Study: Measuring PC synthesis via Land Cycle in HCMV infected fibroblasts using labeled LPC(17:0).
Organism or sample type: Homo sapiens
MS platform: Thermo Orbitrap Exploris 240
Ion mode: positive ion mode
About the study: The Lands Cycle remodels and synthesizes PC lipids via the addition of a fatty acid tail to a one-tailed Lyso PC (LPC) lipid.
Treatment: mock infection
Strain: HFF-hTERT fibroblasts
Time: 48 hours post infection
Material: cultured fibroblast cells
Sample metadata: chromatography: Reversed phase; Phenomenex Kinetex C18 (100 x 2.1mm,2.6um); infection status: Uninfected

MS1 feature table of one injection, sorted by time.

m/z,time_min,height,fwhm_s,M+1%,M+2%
928.8320,11.90,7.3e4,9,-,-
678.3642,11.90,5.3e4,4,-,-
890.8170,11.91,3.9e5,8,77,-
937.8951,11.91,2.2e5,8,66,30
858.7567,11.91,8.9e4,9,59,-
746.6810,11.91,7.7e4,4,-,-
869.6995,11.92,1.4e5,8,-,-
927.7415,11.92,1.2e5,7,75,-
921.7151,11.92,8.3e4,7,47,-
992.8637,11.92,7.2e4,6,54,-
922.7858,11.93,4.3e5,5,60,-
1006.8795,11.93,2.3e5,6,82,-
894.8482,11.96,4.3e5,7,59,21
870.7028,11.96,1.0e5,8,-,-
852.7999,11.96,5.9e4,6,-,-
810.7544,11.97,5.8e5,6,66,19
800.7280,11.97,4.7e5,5,64,19
815.7094,11.97,1.6e5,6,66,-
716.6340,11.98,6.0e5,5,59,16
721.5893,11.98,3.4e5,4,56,22
697.5894,11.98,2.1e5,4,57,-
692.6342,11.98,1.7e5,5,59,-
777.7284,11.98,8.8e4,11,-,-
758.6809,11.98,6.5e4,6,-,-
762.7124,11.99,1.2e5,5,-,-
678.6183,11.99,5.2e4,6,-,-
786.7127,12.00,8.1e4,4,-,-
683.5744,12.00,5.5e4,4,-,-
886.7857,12.01,4.8e5,16,74,-
736.6970,12.01,2.4e5,6,54,-
948.8009,12.01,1.8e5,6,95,-
687.5474,12.01,1.6e5,4,46,-
708.6659,12.01,1.5e5,6,-,-
891.7415,12.01,1.4e5,15,78,26
1032.8954,12.01,1.2e5,6,-,-
1320.1587,12.01,9.5e4,3,-,-
722.6812,12.01,7.9e4,4,-,-
906.2592,12.01,5.3e4,62,-,-
633.5581,12.02,1.3e5,6,61,-
709.6689,12.02,1.2e5,4,-,-
763.7166,12.02,6.6e4,6,-,-
953.7563,12.03,5.4e4,7,-,-
841.8011,12.04,1.9e5,6,54,-
1033.8984,12.04,1.0e5,6,-,-
916.8324,12.05,6.3e5,6,60,-
879.8173,12.05,3.9e5,6,44,-
906.8485,12.05,3.8e5,6,76,-
895.7153,12.05,2.1e5,7,52,31
878.8191,12.05,1.7e5,4,-,-
963.9105,12.05,1.6e5,6,66,-
925.8944,12.05,1.6e5,5,56,-
740.6763,12.05,8.1e4,3,-,-
506.4201,12.05,6.3e4,28,-,-
506.3475,12.05,5.5e4,10,-,-
841.7257,12.06,4.6e5,6,75,23
1008.8950,12.06,3.0e5,6,73,-
995.8831,12.06,1.1e5,4,-,-
521.3665,12.06,8.6e4,4,-,-
947.7292,12.06,7.5e4,7,-,-
948.7321,12.06,7.2e4,6,-,-
857.6993,12.06,7.0e4,4,44,-
429.1455,12.06,6.4e4,21,-,-
647.4583,12.06,5.4e4,33,-,-
924.8013,12.08,4.5e5,8,67,-
929.7570,12.08,1.2e5,8,72,-
1647.4475,12.09,1.1e5,4,121,102
1646.4464,12.09,6.6e4,4,-,-
738.7124,12.11,4.9e5,5,53,16
724.6967,12.11,9.0e4,3,49,-
659.5738,12.12,6.9e5,5,47,11
654.6183,12.12,3.1e5,5,53,18
717.6372,12.12,9.2e4,4,-,-
942.8481,12.13,5.1e5,8,70,-
951.9108,12.13,3.7e5,8,70,25
938.8977,12.13,6.9e4,9,-,-
722.5928,12.13,6.2e4,3,-,-
696.6650,12.13,5.9e4,4,-,-
1020.8940,12.13,5.8e4,8,-,-
428.1761,12.13,5.5e4,34,-,-
867.8175,12.14,5.9e5,8,56,19
692.6340,12.14,3.5e5,10,62,20
904.8341,12.14,3.1e5,7,-,-
921.7307,12.14,2.2e5,6,62,-
742.6500,12.14,1.9e5,4,42,-
698.5928,12.14,1.6e5,4,38,-
826.7434,12.14,9.5e4,4,73,-
883.7150,12.14,9.2e4,8,79,-
936.8009,12.14,9.1e4,7,68,-
747.6049,12.14,7.0e4,4,-,-
973.7446,12.14,6.5e4,6,98,-
676.5547,12.14,5.5e4,8,-,-
209.2012,12.15,7.4e4,18,-,-
829.7256,12.18,5.4e5,6,65,24
917.7566,12.18,1.0e5,13,66,-
894.8449,12.19,3.6e5,8,68,22
912.8011,12.19,3.0e5,11,72,-
996.8951,12.19,2.7e5,11,-,-
866.8178,12.19,2.1e5,6,-,-
845.6997,12.19,6.5e4,5,-,-
306.2768,12.21,6.1e4,20,-,-
997.8990,12.22,2.3e5,9,-,-
930.8483,12.22,2.0e5,6,75,-
977.9263,12.22,1.3e5,9,-,-
901.7259,12.22,7.9e4,11,-,-
909.7308,12.22,5.7e4,8,-,-
893.7569,12.23,4.6e5,8,66,-
776.7281,12.24,4.3e5,10,63,17
920.8638,12.25,7.3e5,7,64,-
855.8162,12.25,3.1e5,7,48,-
697.5893,12.25,2.9e5,5,-,-
939.9107,12.25,1.5e5,8,-,-
975.9066,12.25,1.2e5,10,-,-
764.7284,12.25,1.2e5,7,53,-
978.9301,12.25,8.9e4,8,-,-
762.7124,12.25,7.7e4,11,-,-
893.8344,12.26,4.5e5,7,-,-
871.7153,12.26,1.8e5,6,53,22
895.7619,12.26,1.3e5,11,-,-
685.5893,12.26,9.8e4,7,48,-
648.5257,12.26,5.5e4,13,-,-
892.8328,12.27,3.9e5,7,-,-
1480.3260,12.27,9.5e4,4,128,50
680.6341,12.27,8.1e4,7,-,-
1272.1586,12.28,4.0e5,4,101,43
663.5475,12.28,9.5e4,4,57,-
923.7299,12.28,8.4e4,7,51,-
1351.2978,12.28,7.1e4,3,-,-
642.6180,12.29,3.8e5,4,50,12
712.6971,12.29,1.3e5,5,72,-
1267.2039,12.29,1.1e5,3,124,-
684.6652,12.29,9.9e4,4,59,-
941.9165,12.29,5.3e4,7,-,-
718.6497,12.30,2.2e5,5,59,-
802.7436,12.30,1.5e5,5,-,-
938.8164,12.30,1.4e5,11,65,-
803.7470,12.30,1.3e5,4,-,-
723.6048,12.30,1.2e5,4,53,-
1022.9106,12.30,7.4e4,13,68,-
687.6044,12.30,5.2e4,4,-,-
1506.3413,12.31,6.1e4,3,121,-
506.3473,12.31,5.1e4,5,-,-
1293.2192,12.32,9.6e4,4,126,-
489.4152,12.32,6.2e4,56,-,-
897.7306,12.33,2.4e5,8,62,27
1298.1732,12.33,1.9e5,4,104,43
886.7877,12.33,1.6e5,6,52,-
1035.9133,12.33,8.6e4,8,-,-
1720.4669,12.33,7.0e4,3,140,-
952.9140,12.33,6.3e4,7,-,-
977.8345,12.33,5.2e4,14,-,-
881.8326,12.34,6.5e5,7,76,17
965.9264,12.34,4.2e5,8,56,32
502.4103,12.34,1.4e5,78,-,-
355.0699,12.34,9.4e4,43,-,-
577.5192,12.34,8.2e4,11,-,-
918.8482,12.35,6.9e5,7,73,-
689.5634,12.35,3.5e5,6,44,14
1063.8665,12.35,8.9e4,6,78,53
932.7762,12.35,8.5e4,13,-,-
470.3687,12.35,7.2e4,14,-,-
758.5678,12.35,6.8e4,7,-,-
435.3218,12.35,6.0e4,9,-,-
710.6810,12.36,5.8e5,4,57,-
926.8168,12.36,5.2e5,13,-,-
1532.3569,12.36,2.2e5,4,107,56
724.6968,12.36,2.1e5,6,54,-
950.8170,12.36,1.8e5,6,80,-
741.5766,12.36,1.5e5,6,68,-
949.7445,12.36,1.4e5,5,-,-
696.6479,12.36,1.2e5,4,-,-
1341.1676,12.36,9.9e4,4,-,-
1034.9112,12.36,9.7e4,5,-,-
243.2108,12.36,8.5e4,3,-,-
431.2428,12.36,6.3e4,48,-,-
397.3828,12.36,6.1e4,4,-,-
772.2737,12.36,5.5e4,35,-,-
550.2170,12.36,5.5e4,21,-,-
955.7719,12.36,5.4e4,7,-,-
1974.7873,12.38,1.6e5,3,135,97
1403.3286,12.38,1.2e5,4,129,74
682.6495,12.38,1.1e5,4,-,-
750.7124,12.38,6.7e4,6,-,-
429.1455,12.38,6.1e4,62,-,-
1495.3453,12.38,5.1e4,3,-,-
843.8164,12.39,6.7e4,4,-,-
790.7434,12.40,7.0e4,4,-,-
843.7412,12.41,2.8e5,4,53,28
880.8327,12.41,1.2e5,4,-,-
706.6495,12.41,8.5e4,5,51,-
1559.3744,12.41,5.7e4,4,-,-
711.6048,12.41,5.4e4,4,-,-
927.8199,12.42,3.7e5,14,-,-
964.8328,12.42,6.8e4,8,-,-
910.8686,12.42,6.4e4,6,-,-
601.4864,12.42,5.1e4,14,-,-
512.2638,12.42,5.1e4,21,-,-
914.8166,12.43,4.9e5,10,81,-
1010.9103,12.43,2.8e5,14,77,-
931.7725,12.43,1.5e5,14,-,-
919.7725,12.43,1.2e5,9,72,-
537.5350,12.43,6.1e4,52,-,-
904.7453,12.43,5.8e4,20,-,-
681.4839,12.43,5.3e4,17,-,-
944.8638,12.44,6.7e5,6,79,-
998.9102,12.44,3.6e5,8,62,-
923.7462,12.44,2.5e5,6,65,28
744.6653,12.44,1.1e5,5,57,-
976.7638,12.44,7.6e4,6,-,-
603.5347,12.44,7.0e4,11,-,-
975.7601,12.44,7.0e4,9,-,-
892.8691,12.44,6.6e4,3,-,-
791.7471,12.44,6.1e4,4,-,-
828.7590,12.44,6.0e4,6,-,-
976.8322,12.44,6.0e4,13,-,-
808.7752,12.44,5.7e4,5,72,-
1003.9427,12.44,5.6e4,6,73,-
1317.1146,12.45,6.5e4,19,-,-
704.5159,12.46,6.9e4,15,-,-
749.6207,12.46,5.5e4,3,-,-
869.8325,12.47,4.2e5,6,63,21
953.9261,12.47,3.0e5,6,64,24
907.8501,12.47,2.6e5,8,-,-
952.8323,12.48,2.1e5,8,71,-
885.7312,12.48,9.9e4,6,62,-
991.9415,12.48,8.2e4,9,-,-
811.7576,12.48,5.3e4,14,-,-
694.6499,12.49,5.7e5,5,50,-
699.6048,12.49,4.9e5,6,57,13
906.8501,12.49,2.5e5,7,-,-
778.7435,12.50,6.2e5,6,60,22
764.7282,12.50,1.4e5,5,48,-
736.6963,12.50,8.0e4,5,-,-
1024.9261,12.51,1.5e5,6,82,32
1036.9258,12.51,1.3e5,8,87,-
992.9454,12.51,6.6e4,9,-,-
940.8323,12.52,2.5e5,10,66,-
834.7907,12.52,8.2e4,8,-,-
945.7878,12.52,5.6e4,10,94,-
661.5895,12.53,3.0e5,10,53,-
1053.8678,12.53,6.5e4,19,-,-
919.8884,12.53,6.3e4,9,-,-
656.6338,12.53,6.1e4,8,-,-
907.2603,12.53,5.3e4,25,-,-
979.9419,12.54,3.3e5,5,63,22
740.7278,12.54,2.0e5,9,60,-
760.5847,12.54,1.5e5,3,-,-
1795.4852,12.54,8.6e4,4,123,105
435.3218,12.54,6.9e4,9,-,-
979.8510,12.55,7.3e4,13,-,-
895.8495,12.56,5.4e5,8,52,18
895.7730,12.56,5.1e5,6,-,-
968.7695,12.56,9.4e4,11,-,-
918.8850,12.56,7.4e4,8,-,-
835.7943,12.56,6.5e4,8,-,-
770.6800,12.57,7.5e4,6,-,-
911.7466,12.57,6.2e4,8,81,-
857.8319,12.59,1.6e5,5,59,-
941.9262,12.60,1.3e5,4,70,-
1318.1189,12.60,7.3e4,16,-,-
790.8375,12.60,5.4e4,4,-,-
922.8796,12.61,7.3e5,4,71,19
928.8327,12.61,6.2e5,11,63,-
894.8488,12.61,3.7e5,4,-,-
766.7437,12.61,2.7e5,4,53,14
908.8635,12.61,2.0e5,5,-,-
909.8665,12.61,2.0e5,4,-,-
933.7880,12.61,1.5e5,11,81,32
682.6499,12.61,1.4e5,8,47,-
873.7313,12.61,1.3e5,4,55,-
1052.8645,12.61,7.2e4,20,-,-
579.5346,12.61,5.9e4,9,-,-
973.7255,12.61,5.5e4,14,79,-
687.6049,12.62,3.1e5,6,51,10
969.7744,12.62,5.3e4,16,-,-
1012.9263,12.63,4.3e5,11,73,-
978.8478,12.63,9.5e4,20,-,-
409.3829,12.63,5.5e4,4,-,-
916.8326,12.64,4.9e5,9,67,-
1000.9262,12.64,3.6e5,8,76,-
804.7593,12.64,2.7e5,5,67,19
790.7433,12.64,6.3e4,3,67,-
725.6209,12.65,1.9e5,6,47,-
967.8516,12.65,6.4e4,8,-,-
720.6657,12.66,2.8e5,5,56,-
906.8837,12.66,9.3e4,6,53,-
822.7910,12.66,8.7e4,6,52,-
883.8480,12.67,2.6e5,6,57,18
921.7882,12.67,1.6e5,7,63,25
899.7465,12.67,1.4e5,6,50,-
1002.9337,12.67,1.1e5,8,-,-
888.8035,12.67,1.0e5,6,48,-
920.8639,12.68,4.7e5,6,75,-
967.9423,12.68,2.2e5,6,66,30
951.7603,12.68,5.6e4,4,64,-
594.1601,12.69,1.2e5,5,-,-
966.8478,12.70,9.2e4,13,-,-
954.8480,12.74,2.7e5,8,67,-
959.8040,12.74,8.0e4,6,49,-
1319.1281,12.74,7.8e4,18,58,-
974.9107,12.75,7.4e5,6,62,-
1038.9422,12.75,2.1e5,8,72,29
932.8995,12.75,1.3e5,6,-,-
1869.5003,12.75,5.7e4,3,149,-
853.7629,12.75,5.2e4,11,-,-
925.7617,12.76,1.1e5,5,55,35
740.7275,12.76,7.4e4,4,-,-
712.6962,12.76,6.7e4,4,-,-
830.7751,12.76,5.9e4,6,77,-
369.3516,12.77,6.2e5,8,30,-
946.8794,12.77,4.0e5,6,74,-
993.9577,12.77,1.6e5,4,45,-
848.8066,12.77,1.1e5,9,70,-
894.8840,12.77,8.5e4,4,61,-
1328.2222,12.77,7.2e4,3,-,-
918.8849,12.77,6.3e4,7,-,-
746.6810,12.77,6.2e4,7,59,-
754.7436,12.79,4.7e5,5,55,20
670.6493,12.79,1.9e5,4,50,-
871.8482,12.79,1.6e5,5,66,-
933.9043,12.79,7.7e4,6,-,-
810.7905,12.79,7.1e4,3,-,-
579.5347,12.79,6.6e4,6,-,-
909.8659,12.80,2.7e5,6,48,14
955.9425,12.80,1.3e5,5,82,-
912.7979,12.80,6.2e4,5,-,-
936.8951,12.81,5.9e5,6,62,27
908.8644,12.81,2.7e5,6,-,-
887.7463,12.82,1.0e5,4,50,-
701.6207,12.84,5.9e5,4,55,16
696.6657,12.84,4.9e5,4,56,12
1026.9420,12.84,1.3e5,11,70,34
738.7124,12.84,6.7e4,4,-,-
717.5946,12.84,5.3e4,5,-,-
780.7595,12.85,6.4e5,4,47,19
1014.9421,12.85,6.1e5,8,77,25
942.8484,12.85,2.3e5,10,64,-
935.8037,12.85,2.1e5,7,65,-
766.7440,12.85,1.4e5,4,48,-
947.8034,12.85,5.3e4,9,-,-
836.8067,12.86,1.6e5,7,74,18
920.9002,12.87,1.7e5,7,79,-
841.7621,12.88,9.9e4,7,61,-
981.9579,12.88,6.6e4,5,54,-
892.8329,12.89,7.0e5,6,69,22
976.9263,12.89,5.3e5,6,80,31
897.8641,12.89,7.7e4,5,67,-
856.7912,12.89,5.8e4,3,-,-
897.7844,12.90,1.9e5,6,-,-
968.8637,12.92,9.7e4,11,-,-
919.8519,12.93,2.1e5,9,54,-
862.8220,12.93,1.6e5,8,67,-
946.9165,12.93,1.4e5,7,77,-
1345.1460,12.93,1.2e5,14,-,-
867.7798,12.93,7.5e4,8,-,-
1052.9583,12.93,5.4e4,8,85,-
923.8050,12.94,8.0e4,8,-,-
981.2785,12.94,7.7e4,4,101,-
1429.2410,12.94,5.3e4,26,-,-
806.7747,12.95,1.1e5,6,79,22
1002.9417,12.96,2.7e5,7,67,25
722.6818,12.96,1.2e5,6,57,-
727.6366,12.96,1.0e5,6,51,-
918.8483,12.97,3.2e5,8,-,-
924.8072,12.97,5.7e4,6,-,-
824.8065,12.98,7.6e4,5,56,-
908.8993,13.00,8.0e4,4,80,-
885.7882,13.02,5.0e5,5,62,21
961.8200,13.02,7.4e4,8,80,-
901.7628,13.02,6.9e4,4,50,-
950.9109,13.03,4.0e5,5,75,26
956.8639,13.03,3.1e5,14,74,-
922.8794,13.03,2.1e5,5,61,24
1040.9575,13.03,1.7e5,10,91,37
1346.1494,13.03,9.6e4,20,-,-
818.8692,13.03,9.5e4,3,43,-
1348.1639,13.03,8.5e4,15,49,-
944.8639,13.04,1.8e5,10,74,-
1028.9578,13.04,1.5e5,6,68,27
717.7483,13.04,8.0e4,4,45,-
855.7778,13.06,7.9e4,6,57,-
850.8225,13.07,1.5e5,6,61,-
990.9420,13.09,7.0e5,5,71,28
911.8036,13.09,2.3e5,6,66,23
976.9262,13.09,1.7e5,5,67,-
832.7905,13.09,1.6e5,4,-,-
934.9168,13.09,1.6e5,6,68,-
948.8940,13.09,1.0e5,7,92,-
1347.1596,13.09,9.2e4,16,-,-
715.6366,13.09,5.8e4,6,52,-
1066.9738,13.09,5.6e4,7,-,-
833.7941,13.10,1.4e5,4,33,-
753.6521,13.10,1.2e5,5,51,-
748.6971,13.11,2.0e5,4,50,20
1017.7883,13.12,5.8e4,4,152,-
937.8200,13.17,1.2e5,8,71,30
876.8382,13.17,6.3e4,8,-,-
960.9327,13.17,5.3e4,9,87,-
932.8640,13.18,4.5e5,7,63,-
1016.9578,13.18,3.6e5,6,69,31
970.8789,13.18,1.2e5,11,70,-
